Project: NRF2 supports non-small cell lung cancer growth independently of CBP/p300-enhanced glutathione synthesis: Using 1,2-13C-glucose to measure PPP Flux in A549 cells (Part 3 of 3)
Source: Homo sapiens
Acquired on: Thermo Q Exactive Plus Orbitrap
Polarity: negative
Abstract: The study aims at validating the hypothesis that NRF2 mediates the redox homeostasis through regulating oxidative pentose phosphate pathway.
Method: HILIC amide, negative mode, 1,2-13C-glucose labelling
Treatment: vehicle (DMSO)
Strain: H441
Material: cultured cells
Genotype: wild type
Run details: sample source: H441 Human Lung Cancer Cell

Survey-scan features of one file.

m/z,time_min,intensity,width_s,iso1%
89.023,11.31,1.8e6,2,-
61.017,11.33,4.8e6,1,-
82.953,11.33,4.1e6,4,-
88.039,11.35,1.0e6,5,-
84.950,11.36,1.5e6,3,-
89.023,11.36,1.8e6,3,-
96.968,11.36,1.2e6,19,-
135.020,11.36,3.3e5,4,-
135.020,11.38,3.3e5,1,-
61.987,11.40,3.0e6,10,-
91.030,11.40,9.5e5,5,-
119.034,11.40,5.5e5,7,7
89.023,11.41,1.8e6,1,-
135.020,11.41,3.5e5,2,-
82.953,11.42,4.2e6,4,-
123.901,11.42,3.7e5,34,-
115.003,11.42,3.3e5,7,10
88.039,11.46,1.1e6,4,-
119.034,11.46,5.2e5,3,-
129.055,11.46,3.9e5,42,-
91.030,11.47,9.2e5,5,-
119.016,11.47,6.6e5,16,-
89.023,11.49,1.9e6,3,-
119.034,11.49,5.1e5,2,7
135.020,11.50,3.3e5,2,-
61.017,11.51,4.7e6,2,-
61.987,11.52,3.0e6,2,-
88.039,11.52,9.4e5,1,-
135.020,11.53,3.4e5,1,-
82.953,11.54,4.4e6,2,-
89.023,11.54,1.8e6,1,-
84.950,11.55,1.5e6,4,-
88.039,11.55,9.7e5,1,-
91.030,11.56,9.3e5,5,-
89.023,11.56,1.8e6,2,-
119.034,11.56,5.2e5,5,-
88.039,11.57,9.8e5,3,-
82.953,11.58,4.3e6,3,-
89.023,11.58,1.7e6,1,-
84.950,11.59,1.4e6,2,-
61.987,11.60,2.9e6,5,-
89.023,11.61,1.8e6,1,-
88.039,11.61,9.5e5,2,-
142.019,11.61,6.7e5,49,-
124.006,11.61,3.4e5,2,-
127.000,11.62,1.2e6,5,-
89.023,11.62,1.8e6,1,-
84.950,11.62,1.4e6,2,-
61.017,11.63,4.9e6,2,-
119.034,11.64,5.3e5,5,-
84.950,11.65,1.5e6,1,-
61.987,11.65,3.1e6,2,-
127.000,11.65,1.1e6,6,-
218.006,11.67,3.6e5,282,-
96.968,11.68,1.1e6,3,-
84.950,11.68,1.6e6,3,-
123.901,11.68,4.0e5,3,-
94.979,11.71,5.3e5,7,-
123.901,11.71,3.7e5,13,-
89.023,11.72,1.8e6,6,-
88.039,11.72,1.1e6,6,-
82.953,11.73,4.3e6,5,-
61.987,11.73,3.0e6,9,-
119.034,11.73,5.9e5,11,-
127.000,11.76,1.1e6,3,-
89.023,11.77,1.8e6,2,-
88.039,11.77,9.2e5,2,-
91.030,11.77,8.7e5,4,-
84.950,11.77,1.5e6,8,-
61.017,11.79,5.0e6,3,-
82.953,11.80,4.3e6,1,-
89.023,11.80,1.8e6,3,-
115.039,11.81,4.4e5,69,-
61.017,11.81,5.0e6,2,-
82.953,11.82,4.3e6,2,-
88.039,11.82,9.7e5,4,-
91.030,11.83,8.5e5,2,-
96.968,11.85,1.1e6,13,-
89.023,11.86,1.7e6,3,-
61.987,11.86,2.9e6,3,-
119.034,11.87,5.5e5,2,-
88.039,11.87,9.6e5,5,-
119.034,11.88,5.3e5,2,-
127.000,11.89,1.1e6,8,-
82.953,11.89,4.4e6,4,-
119.016,11.89,7.3e5,25,-
115.039,11.90,4.4e5,22,-
89.023,11.92,1.7e6,1,-
82.953,11.93,4.2e6,2,-
89.023,11.94,1.7e6,3,-
61.987,11.95,2.9e6,8,-
127.000,11.95,1.1e6,5,-
88.039,11.95,9.5e5,3,-
91.030,11.96,8.8e5,5,-
96.968,11.96,1.0e6,3,-
82.953,11.97,4.3e6,2,-
84.950,11.97,1.6e6,11,-
82.953,12.00,4.0e6,1,-
88.039,12.00,8.9e5,2,-
89.023,12.01,1.7e6,2,-
127.000,12.02,1.0e6,2,-
88.039,12.02,1.0e6,2,-
61.017,12.02,5.0e6,3,-
96.968,12.02,9.9e5,3,-
82.953,12.03,4.3e6,2,-
89.023,12.03,1.7e6,1,-
119.034,12.03,5.7e5,9,-
84.950,12.04,1.5e6,2,-
96.968,12.04,1.0e6,1,-
82.953,12.05,4.2e6,1,-
96.968,12.06,1.0e6,1,-
82.953,12.07,4.2e6,1,-
89.023,12.07,1.8e6,4,-
127.000,12.07,1.1e6,3,-
91.030,12.08,9.0e5,5,-
82.953,12.08,4.2e6,1,-
61.987,12.08,3.0e6,5,-
96.968,12.08,9.8e5,1,-
73.028,12.08,5.2e5,28,-
91.030,12.10,8.7e5,2,-
89.023,12.12,1.7e6,1,-
96.968,12.12,1.1e6,4,-
127.000,12.12,1.0e6,2,-
88.039,12.12,9.7e5,3,-
61.987,12.13,3.0e6,4,-
119.034,12.13,5.8e5,5,-
91.030,12.14,8.4e5,3,-
89.023,12.14,1.7e6,2,-
61.987,12.17,3.0e6,2,-
89.023,12.17,1.7e6,2,-
89.023,12.20,1.7e6,1,-
88.039,12.20,9.6e5,3,-
91.030,12.20,8.5e5,1,-
73.028,12.22,5.2e5,16,-
119.034,12.25,5.5e5,5,-
82.953,12.26,4.4e6,6,-
96.968,12.26,1.0e6,9,-
127.000,12.26,1.1e6,10,-
91.030,12.26,9.3e5,3,-
114.055,12.26,5.6e5,38,-
89.023,12.29,1.8e6,2,-
127.000,12.30,1.2e6,3,-
88.039,12.31,9.1e5,3,-
82.953,12.32,4.5e6,2,-
61.987,12.33,3.1e6,12,-
119.034,12.34,5.6e5,5,-
88.039,12.34,8.8e5,3,-
127.000,12.35,1.1e6,2,-
61.987,12.38,3.1e6,3,-
82.953,12.39,4.5e6,2,-
96.968,12.39,1.1e6,5,-
91.030,12.40,9.1e5,6,-
84.950,12.41,1.6e6,18,-
119.034,12.41,5.8e5,6,-
82.953,12.41,4.5e6,2,-
82.953,12.42,4.3e6,2,-
96.968,12.42,1.0e6,1,-
142.019,12.42,6.3e5,26,-
127.000,12.43,1.2e6,2,-
91.030,12.43,8.9e5,3,-
61.987,12.44,3.1e6,3,-
96.968,12.44,1.1e6,1,-
89.023,12.48,1.9e6,4,-
96.968,12.48,1.1e6,2,-
88.039,12.48,8.5e5,2,-
84.950,12.49,1.7e6,4,-
91.030,12.49,9.7e5,2,-
73.028,12.49,5.3e5,5,-
82.953,12.50,4.4e6,1,-
82.953,12.51,4.6e6,2,-
89.023,12.51,1.9e6,3,-
88.039,12.51,9.3e5,2,-
61.987,12.51,3.1e6,5,-
127.000,12.53,1.3e6,7,-
88.039,12.55,8.3e5,1,-
82.953,12.56,4.8e6,3,-
96.968,12.56,1.2e6,6,-
89.023,12.56,1.9e6,2,-
84.950,12.57,1.7e6,1,-
127.000,12.57,1.2e6,2,-
82.953,12.58,4.5e6,2,-
84.950,12.59,1.6e6,1,-
89.023,12.60,2.0e6,1,-
96.968,12.61,1.1e6,1,-
84.950,12.61,1.6e6,2,-
119.034,12.61,7.0e5,9,-
127.000,12.62,1.4e6,1,-
61.987,12.62,3.2e6,16,-
89.023,12.62,1.9e6,2,-
88.039,12.63,8.9e5,4,-
116.971,12.63,4.2e5,22,-
96.968,12.64,1.2e6,4,-
84.950,12.65,1.7e6,5,-
88.039,12.68,9.6e5,7,-
96.968,12.69,1.3e6,3,-
91.030,12.70,1.1e6,8,-
89.023,12.72,2.1e6,6,-
73.028,12.73,5.3e5,16,-
96.968,12.74,1.2e6,1,-
91.030,12.75,1.1e6,3,-
89.023,12.76,2.2e6,1,-
127.000,12.76,1.7e6,10,-
96.968,12.76,1.2e6,2,-
84.950,12.77,1.7e6,3,-
88.039,12.77,9.8e5,4,-
82.953,12.77,4.8e6,2,-
89.023,12.79,2.2e6,2,-
127.000,12.79,1.5e6,2,-
91.030,12.79,1.1e6,2,-
84.950,12.81,1.9e6,3,-
89.023,12.81,2.1e6,1,-
123.901,12.81,6.6e5,41,-
91.030,12.83,1.1e6,2,-
119.034,12.84,8.2e5,15,-
96.968,12.85,1.2e6,7,-
91.030,12.85,9.9e5,2,-
61.987,12.85,3.4e6,3,-
89.023,12.85,2.2e6,2,-
116.971,12.86,5.4e5,16,-
311.169,12.86,7.5e5,3,19
84.950,12.87,1.9e6,2,-
325.185,12.87,8.9e5,3,21
127.000,12.88,1.2e6,2,-
339.200,12.89,6.4e5,3,24
346.260,12.89,5.7e5,4,18
116.933,12.90,6.1e5,4,-
255.233,12.90,3.7e6,4,18
127.000,12.90,1.2e6,2,-
281.249,12.90,5.1e5,4,-
283.264,12.93,4.3e6,5,21
127.000,12.93,1.3e6,1,-
61.987,12.93,3.8e6,5,-
119.034,12.93,8.9e5,4,-
125.899,12.93,6.3e5,5,-
73.028,12.93,5.6e5,10,-
88.039,12.94,8.9e5,3,-
127.000,12.94,1.3e6,5,-
84.950,12.96,1.9e6,3,-
61.987,12.97,3.8e6,2,-
119.034,12.98,7.9e5,3,-
116.971,12.99,3.3e5,2,-
123.901,12.99,1.8e6,2,-
